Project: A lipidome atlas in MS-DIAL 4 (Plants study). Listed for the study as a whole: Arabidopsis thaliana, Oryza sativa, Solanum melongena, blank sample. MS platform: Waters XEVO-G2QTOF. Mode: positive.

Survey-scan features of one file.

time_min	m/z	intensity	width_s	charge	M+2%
9.93	852.767	7.9e2	6	-	-
9.93	965.831	7.3e2	10	-	-
9.93	758.568	6.4e2	9	-	-
9.93	867.722	5.7e2	8	-	-
9.93	756.537	5.4e2	5	-	-
9.93	921.835	3.9e2	9	-	-
9.93	782.550	3.4e2	7	-	-
9.93	139.126	3.4e2	24	-	-
9.93	908.521	3.0e2	11	-	-
9.93	778.527	2.8e2	14	-	-
9.96	970.874	1.1e3	11	-	-
9.96	851.752	1.1e3	10	-	-
9.96	1002.917	9.0e2	10	-	-
9.96	980.804	6.6e2	9	-	-
9.96	1074.944	6.3e2	13	1	-
9.96	1003.886	5.0e2	13	-	-
9.96	419.316	4.8e2	19	-	-
9.99	1000.698	1.2e3	9	-	-
9.99	1002.704	1.1e3	9	-	-
9.99	996.889	8.7e2	10	-	-
9.99	971.863	6.0e2	12	-	-
9.99	953.895	4.2e2	12	-	-
9.99	1029.931	3.9e2	8	-	-
10.01	963.839	2.5e3	15	-	-
10.01	1028.912	8.2e2	13	1	-
10.01	1002.687	5.7e2	10	-	-
10.01	783.594	4.6e2	10	-	-
10.04	1026.934	1.9e3	10	1	-
10.04	397.381	1.8e3	11	-	-
10.04	915.788	1.2e3	8	-	-
10.04	939.849	9.0e2	8	-	-
10.04	670.641	3.8e2	7	-	-
10.04	780.535	3.5e2	6	-	-
10.06	999.901	2.7e3	15	1	-
10.06	871.568	2.0e3	27	1	-
10.06	1026.916	1.9e3	6	-	-
10.06	1025.913	1.8e3	8	-	-
10.06	872.819	1.6e3	16	-	-
10.06	989.849	1.1e3	10	-	-
10.06	1012.899	1.1e3	17	-	-
